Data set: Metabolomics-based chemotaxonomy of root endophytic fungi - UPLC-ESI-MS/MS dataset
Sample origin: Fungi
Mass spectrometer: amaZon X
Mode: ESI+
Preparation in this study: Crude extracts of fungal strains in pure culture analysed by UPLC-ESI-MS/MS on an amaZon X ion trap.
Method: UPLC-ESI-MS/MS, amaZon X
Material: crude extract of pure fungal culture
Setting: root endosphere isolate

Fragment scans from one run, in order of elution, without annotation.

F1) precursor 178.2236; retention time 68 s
HIGH, >30% at m/z 158.927.
LOW, <10% at m/z 157.986,159.898.

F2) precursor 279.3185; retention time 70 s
HIGH, >30% at m/z 157.043,208.044,243.101,264.056.
MID, 10-30% at m/z 121.098,133.101,135.036,149.116,167.067,173.101,177.013,181.053,191.204,204.999,207.121,209.076,219.104,259.030,259.303,260.099,261.060,264.952.

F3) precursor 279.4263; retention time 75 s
HIGH, >30% at m/z 135.045,157.049,208.041,261.089,264.017.
MID, 10-30% at m/z 109.130,121.038,133.044,149.159,161.061,165.171,170.061,171.122,177.088,181.048,191.134,207.069,209.116,243.125,244.105,260.076,265.042.

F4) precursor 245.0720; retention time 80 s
HIGH, >30% at m/z 120.101,186.155,215.119,217.026.
MID, 10-30% at m/z 130.971,159.048,175.141,198.137,201.106,209.030,216.012,225.142,227.077.
LOW, <10% at m/z 173.074,176.928,185.868,189.026,202.174,223.991,224.887,226.061,228.040.

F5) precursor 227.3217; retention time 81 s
HIGH, >30% at m/z 183.009.
MID, 10-30% at m/z 206.926,207.076,208.923,209.171.
LOW, <10% at m/z 101.053,114.080,136.990,151.991,154.022,157.052,163.084,165.005,166.178,167.030,179.054,181.178,193.084,199.084,208.075.

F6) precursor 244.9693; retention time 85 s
HIGH, >30% at m/z 120.057,186.224,201.062,215.053,217.061,225.072,228.046.
MID, 10-30% at m/z 131.038,172.105,185.059,187.161,199.069,200.026,201.210,209.176,227.138.
LOW, <10% at m/z 125.022,154.148,159.150,161.089,182.953,216.238.

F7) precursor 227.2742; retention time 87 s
HIGH, >30% at m/z 183.023.
MID, 10-30% at m/z 208.932,209.128.
LOW, <10% at m/z 122.048,129.022,143.050,147.022,151.032,165.020,167.031,180.942,181.089,199.241,207.001,208.034,211.116.

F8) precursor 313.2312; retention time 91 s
HIGH, >30% at m/z 109.033,111.084,123.158,125.128,182.053,216.115,219.151,226.998,229.272,237.119,248.771,253.087,257.226,265.991,267.919,280.026,293.092,293.328,294.010,295.139,296.048,297.205.

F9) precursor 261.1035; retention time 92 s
HIGH, >30% at m/z 136.062,147.039,233.063,241.114,243.116.
MID, 10-30% at m/z 131.115,135.001,144.002,155.064,157.035,170.959,175.053,183.151,213.018,216.209,241.993.
LOW, <10% at m/z 123.056,158.990,203.057,223.804,242.843,243.276.

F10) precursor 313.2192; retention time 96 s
HIGH, >30% at m/z 123.041,137.101,159.050,191.134,207.192,237.145,249.144,251.082,261.084,277.035,294.012,295.105,307.304.
MID, 10-30% at m/z 177.163,199.075,208.992,253.835,257.254,288.217,292.999,296.738,299.991.

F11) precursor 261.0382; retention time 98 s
HIGH, >30% at m/z 103.116,136.023,144.062,147.059,215.068,216.981,231.134,233.026,241.044,242.037,243.112.
MID, 10-30% at m/z 125.056,204.897,216.147,219.178,225.078,227.012,227.916,232.129,233.244,235.856,243.897.

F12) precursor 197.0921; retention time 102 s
HIGH, >30% at m/z 161.116,169.107,176.874.
MID, 10-30% at m/z 123.078,128.017,152.898,174.022,175.991,178.975.
LOW, <10% at m/z 166.954,177.106,191.177,194.927.

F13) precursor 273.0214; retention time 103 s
HIGH, >30% at m/z 144.091.
MID, 10-30% at m/z 143.047,255.127,256.117.
LOW, <10% at m/z 189.087,211.147,226.243,227.008,227.855,231.869,243.043,245.125,253.107,253.892,254.144,257.234.

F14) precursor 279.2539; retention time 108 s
HIGH, >30% at m/z 157.082,166.995,208.066,243.081,264.009.
MID, 10-30% at m/z 107.020,121.030,135.086,136.022,145.056,149.025,165.075,171.160,172.992,177.089,207.093,209.092,245.233,259.116,261.138,263.135,264.981.

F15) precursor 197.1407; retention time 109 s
HIGH, >30% at m/z 133.100,153.074,167.105,172.834,178.949.
MID, 10-30% at m/z 137.005,149.022,176.926,177.213,177.928,187.803.
LOW, <10% at m/z 100.016,123.115,135.892,141.145,187.053.

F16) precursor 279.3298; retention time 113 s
HIGH, >30% at m/z 157.028,171.031,208.089,243.047,245.173,264.037.
MID, 10-30% at m/z 109.082,111.053,135.081,149.056,153.120,167.053,169.069,177.054,181.042,187.126,191.042,204.129,207.061,209.112,219.228,221.062.

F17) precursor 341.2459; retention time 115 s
HIGH, >30% at m/z 121.062,177.196,203.068,237.094,249.178,279.151,279.983,282.181,284.178,285.024,285.295,297.156,304.072,311.880,314.085,322.124,323.179,323.678,326.257,338.389.
MID, 10-30% at m/z 102.979,123.060.

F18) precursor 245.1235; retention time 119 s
HIGH, >30% at m/z 120.079,186.166,215.146,217.061.
MID, 10-30% at m/z 154.094,187.026,187.210,225.045,226.056,227.083.
LOW, <10% at m/z 144.042,161.027,163.084,165.044,188.806,193.897,197.029,199.071,200.052,201.046,209.007,228.134.

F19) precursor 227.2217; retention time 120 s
HIGH, >30% at m/z 183.039.
MID, 10-30% at m/z 168.952,179.013,209.104.
LOW, <10% at m/z 114.053,118.984,135.050,137.112,149.026,150.990,165.078,166.950,181.022,182.035,183.928,195.046,197.072,201.991,206.966,208.072,208.778,223.928.

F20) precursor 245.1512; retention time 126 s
HIGH, >30% at m/z 120.069,186.198,215.106,217.079,225.072.
MID, 10-30% at m/z 130.084,187.151,199.112,201.099,209.072.
LOW, <10% at m/z 119.144,131.066,144.093,161.069,172.012,183.021,199.971,206.897,216.037,226.012,227.055,228.017.

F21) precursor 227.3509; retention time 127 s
HIGH, >30% at m/z 183.028.
MID, 10-30% at m/z 208.108,209.152.
LOW, <10% at m/z 109.022,129.019,130.052,149.118,151.011,157.959,165.138,166.022,166.803,167.091,177.022,190.990,199.131,207.021,225.772.

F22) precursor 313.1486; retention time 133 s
HIGH, >30% at m/z 109.112,133.110,172.040,204.963,207.116,219.254,225.114,237.278,239.098,249.140,253.072,267.127,270.863,283.097,293.202,295.026,313.153.
MID, 10-30% at m/z 102.045,107.133,149.091,276.209,297.077.

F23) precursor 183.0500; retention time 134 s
HIGH, >30% at m/z 109.115,140.960,141.990,153.022,159.913,163.910,164.897.
MID, 10-30% at m/z 118.992,121.084,139.115,142.959,155.988,163.067.

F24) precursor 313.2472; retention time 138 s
HIGH, >30% at m/z 118.897,123.137,151.058,154.178,181.078,185.028,187.053,194.991,215.192,237.039,239.092,247.928,251.178,252.179,253.908,257.194,293.272,294.120,294.928,295.173,295.319,300.147.

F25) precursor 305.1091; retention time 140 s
HIGH, >30% at m/z 280.762,285.204,287.093.
MID, 10-30% at m/z 148.147,173.046,211.197,216.053,217.022,219.990,242.139,244.053,245.069,269.152,274.866,278.209,281.766,285.301,289.055,291.959,299.053,303.053.
LOW, <10% at m/z 107.114.

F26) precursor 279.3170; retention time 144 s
HIGH, >30% at m/z 149.085,157.077,177.049,179.131,208.126,264.009.
MID, 10-30% at m/z 109.124,131.007,135.012,145.049,153.061,159.057,163.091,170.044,171.036,173.110,186.012,209.165,217.172,219.089,259.170,262.117.

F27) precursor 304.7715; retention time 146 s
HIGH, >30% at m/z 268.957,280.807,285.222,287.061,287.241.
MID, 10-30% at m/z 125.959,131.040,191.928,195.147,210.241,218.084,242.993,245.074,255.171,257.053,258.721,261.022,281.765,284.765,288.088,288.845,294.108.

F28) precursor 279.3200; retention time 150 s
HIGH, >30% at m/z 149.049,157.113,171.091,208.062,264.030.
MID, 10-30% at m/z 109.067,121.151,135.109,161.143,166.939,170.002,177.064,180.922,181.144,187.141,191.058,209.022,243.047,245.229,261.090,262.091,263.200.

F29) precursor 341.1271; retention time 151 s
HIGH, >30% at m/z 163.165,195.074,198.990,207.981,215.090,247.272,249.132,279.109,285.280,297.803,299.003,301.031,307.334,317.053,319.093,321.240,322.122,323.146,323.386,323.909,324.122,329.928.

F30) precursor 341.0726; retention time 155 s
HIGH, >30% at m/z 111.099,137.042,143.131,254.022,265.262,273.991,281.035,282.185,283.108,309.067,317.850,321.061,322.275,323.265,324.046.
MID, 10-30% at m/z 175.147,254.965,265.061,267.193,319.051,321.299,324.293.

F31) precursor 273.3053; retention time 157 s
HIGH, >30% at m/z 143.073,144.069.
MID, 10-30% at m/z 145.078,255.120,256.091.
LOW, <10% at m/z 141.991,146.059,179.085,189.059,227.905,228.140,229.056,243.118,245.103,247.955,253.016,254.141,257.079.

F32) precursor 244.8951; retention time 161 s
HIGH, >30% at m/z 120.077,186.237,215.118,217.121.
MID, 10-30% at m/z 144.090,157.053,161.194,171.111,172.009,173.025,187.200,200.092,201.062,225.023,225.234,243.085.
LOW, <10% at m/z 197.147,216.116,227.087,227.271,228.115,228.990.

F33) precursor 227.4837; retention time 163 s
HIGH, >30% at m/z 183.010.
MID, 10-30% at m/z 114.085,157.022,191.127,199.031,209.068.
LOW, <10% at m/z 151.115,152.948,154.053,181.178,183.883,185.178,186.991,188.115,195.022,207.959,208.817,225.928.

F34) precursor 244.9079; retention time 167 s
HIGH, >30% at m/z 120.096,186.196,201.111,215.102,217.076.
MID, 10-30% at m/z 136.032,199.951,209.053,225.087,225.953,227.112,228.208,240.923.
LOW, <10% at m/z 119.126,121.084,144.109,146.928,158.053,161.088,173.042,185.115,187.241.

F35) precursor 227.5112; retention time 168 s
HIGH, >30% at m/z 183.038.
MID, 10-30% at m/z 208.795,209.108,211.989.
LOW, <10% at m/z 100.050,138.053,140.991,183.961,204.926,207.959,208.156,210.005,224.927.

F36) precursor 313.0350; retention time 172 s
HIGH, >30% at m/z 123.132,124.987,133.050,237.166,253.880,257.292,280.095,292.832,293.118,295.144,296.180.
MID, 10-30% at m/z 101.045,145.041,170.131,215.145,238.084,250.912,253.022,272.990,283.094,284.117,293.946.

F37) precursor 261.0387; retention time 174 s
HIGH, >30% at m/z 136.010,147.001,231.026,233.003,241.048,242.027,243.148.
MID, 10-30% at m/z 163.866,185.022,188.116,215.033,217.071,219.014,224.991,237.922,243.960,244.897,249.834.
LOW, <10% at m/z 107.116,124.928,227.959,236.772.

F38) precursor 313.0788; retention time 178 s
HIGH, >30% at m/z 109.106,145.039,177.023.
MID, 10-30% at m/z 116.991,125.039,135.154,161.026,188.016,206.991,219.991,225.081,237.271,246.210,251.109,252.990,269.129,284.073,284.887,293.085,294.183,295.062,301.835.

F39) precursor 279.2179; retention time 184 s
HIGH, >30% at m/z 121.093,156.995,171.037,177.079,208.136,243.150,261.110,264.030.
MID, 10-30% at m/z 123.071,149.078,151.071,152.997,159.149,166.984,170.056,186.056,207.103,220.071,221.024,259.100,260.027,263.324.

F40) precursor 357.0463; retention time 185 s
HIGH, >30% at m/z 133.037,145.086,163.145,189.106,195.185,207.171,251.112,257.888,265.173,269.127,292.991,294.803,295.156,309.961,310.158,311.039,313.099,327.085,334.826,337.168,339.065,341.196.

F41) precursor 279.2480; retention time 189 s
HIGH, >30% at m/z 135.128,157.073,170.102,171.079,208.049,261.087,264.023.
MID, 10-30% at m/z 116.973,121.155,123.041,149.025,159.025,163.054,167.057,177.077,181.065,206.995,209.121,218.963,219.968,243.187,259.121.

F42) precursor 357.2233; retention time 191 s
HIGH, >30% at m/z 133.112,145.017,189.016,311.032,313.195,339.120,340.131.
MID, 10-30% at m/z 149.978,177.098,201.090,207.019,213.174,215.062,239.129,250.931,251.098,252.123,265.151,269.158,282.962,295.083,338.204.

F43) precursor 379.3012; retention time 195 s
HIGH, >30% at m/z 268.045,361.066,361.954.
MID, 10-30% at m/z 129.038,157.097,159.037,171.135,184.957,248.057,251.137,252.990,263.741,293.116,314.901,319.035,334.077,337.323,348.022,358.786,360.203,362.183,364.678.

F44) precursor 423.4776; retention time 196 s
HIGH, >30% at m/z 189.951,195.029,291.150,358.916,361.059,377.975,379.109,380.207,380.898,387.219,388.151,393.034,400.997,402.054,404.015,405.153,405.727,406.156,407.284.
MID, 10-30% at m/z 325.928,392.006,412.928.

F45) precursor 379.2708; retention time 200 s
HIGH, >30% at m/z 136.059,157.128,159.028,248.042,268.080,331.979,334.057,356.803,359.110,359.815,361.042,361.287,361.896.
MID, 10-30% at m/z 171.026,211.162,225.121,253.044,283.260,294.107,334.248,358.345,369.180.

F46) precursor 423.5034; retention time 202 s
HIGH, >30% at m/z 312.027,362.248,379.163,405.147,406.074,407.208.
MID, 10-30% at m/z 199.147,252.147,348.966,359.338,362.425,368.887,372.678,375.803,377.385,389.398,392.969,399.023,403.923,404.141,405.433,405.764.

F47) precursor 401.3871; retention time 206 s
HIGH, >30% at m/z 133.115,145.082,177.053,189.053,195.105,207.061,295.113,313.086,357.179,383.175.
MID, 10-30% at m/z 147.111,163.056,215.059,239.101,251.086,314.105,327.195,339.140,368.406,382.005,384.093,388.398.

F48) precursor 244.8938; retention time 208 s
HIGH, >30% at m/z 120.088,186.121,215.017,217.116,225.118.
MID, 10-30% at m/z 131.038,143.053,182.109,197.959,199.024,199.946,200.986,216.132,226.026,227.027.
LOW, <10% at m/z 137.084,143.971,172.984,183.138,208.994,214.178,228.027.

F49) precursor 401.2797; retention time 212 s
HIGH, >30% at m/z 133.070,145.044,177.071,189.056,251.096,295.146,313.124,357.143.
MID, 10-30% at m/z 171.076,195.061,207.079,215.137,239.130,339.121,383.117.
LOW, <10% at m/z 145.982,147.042,163.073,233.093,358.115,367.116,384.129.

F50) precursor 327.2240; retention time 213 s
HIGH, >30% at m/z 133.079,251.991.
MID, 10-30% at m/z 126.131,177.062,221.072,239.003,265.049,283.077,285.148,308.089,309.098,309.962,311.077,316.244.
LOW, <10% at m/z 153.072,193.990,202.016,253.061,280.216,289.951,304.710,325.104.

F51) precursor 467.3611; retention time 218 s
HIGH, >30% at m/z 334.150,424.192,425.902,429.969,432.032,448.183,449.229,450.067.
MID, 10-30% at m/z 208.959,266.775,331.998,353.915,361.838,402.366,406.175,407.006,408.189,421.016,422.192,430.177,445.988,451.060.

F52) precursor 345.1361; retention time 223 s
HIGH, >30% at m/z 313.088.
MID, 10-30% at m/z 169.052,314.090,327.120.

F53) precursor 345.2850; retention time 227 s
HIGH, >30% at m/z 313.081.
MID, 10-30% at m/z 169.008,314.103.
LOW, <10% at m/z 327.104.

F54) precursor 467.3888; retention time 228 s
HIGH, >30% at m/z 276.038,336.046,361.102,405.158,423.230,423.466,429.147,443.690,447.179,448.252,449.151,450.084.
MID, 10-30% at m/z 251.897,332.992,379.099,385.992,391.116,426.816,430.271,432.002,443.851,461.528.

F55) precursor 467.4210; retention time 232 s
HIGH, >30% at m/z 372.897,423.172.
MID, 10-30% at m/z 157.084,170.991,218.991,224.022,228.083,287.959,316.147,335.260,352.148,357.202,361.168,379.164,406.857,419.992,424.001,429.210,432.053,447.106,447.877,449.177.

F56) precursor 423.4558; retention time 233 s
HIGH, >30% at m/z 379.188,387.129,405.184,409.272.
MID, 10-30% at m/z 168.022,171.147,201.053,219.116,250.241,273.169,278.990,315.272,335.150,353.365,356.089,362.179,375.846,390.053,403.921,404.141,406.001,407.145.

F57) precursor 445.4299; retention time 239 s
HIGH, >30% at m/z 133.071,145.072,177.029,189.083,195.058,207.100,215.137,239.100,251.097,295.146,339.099,357.165,401.154.
MID, 10-30% at m/z 171.072,221.113,252.022,259.024,283.109,383.146.
LOW, <10% at m/z 175.076,313.111,384.175.

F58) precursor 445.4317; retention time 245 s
HIGH, >30% at m/z 133.097,177.044,215.099,239.107,251.085,295.071,357.141,401.223.
MID, 10-30% at m/z 145.084,146.112,189.001,195.072,207.094,221.090,233.139,283.081,296.124,339.164,383.149,402.191,427.101,429.254.

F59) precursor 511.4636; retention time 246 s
HIGH, >30% at m/z 467.187,490.193,491.221,492.185.
MID, 10-30% at m/z 335.133,361.155,379.138,405.185,423.234,489.234,493.200.
LOW, <10% at m/z 259.067,302.991,317.084,368.272,449.157,450.208,468.219,478.176,490.540,492.348,494.127.

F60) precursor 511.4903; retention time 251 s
HIGH, >30% at m/z 405.176,423.118,449.245,467.156,468.214,488.435.
MID, 10-30% at m/z 171.053,259.088,281.022,320.897,349.118,361.122,379.241,448.116,472.991,493.272,493.866.
LOW, <10% at m/z 302.084,303.083,307.022,465.148,468.398.

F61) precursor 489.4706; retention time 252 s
HIGH, >30% at m/z 145.082,171.000,177.069,189.052,207.052,215.100,221.080,239.101,251.135,283.102,295.095,339.170,383.108,401.234,445.254.
MID, 10-30% at m/z 162.954,195.158,196.194,356.904,427.099,446.249,471.260.

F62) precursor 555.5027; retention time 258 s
HIGH, >30% at m/z 423.280,511.247,537.212.
MID, 10-30% at m/z 273.093,301.147,349.053,358.147,361.085,379.115,405.159,449.194,467.101,468.258,469.116,491.453,512.085.
LOW, <10% at m/z 215.959,287.084,467.357,482.053,493.427,539.053.

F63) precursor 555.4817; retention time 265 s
HIGH, >30% at m/z 467.142,511.179.
MID, 10-30% at m/z 217.054,261.303,273.079,287.240,325.991,332.774,362.240,372.428,379.114,384.022,405.179,423.059,449.198,467.267,479.147,491.147,511.290,535.867,537.274.
LOW, <10% at m/z 335.084.
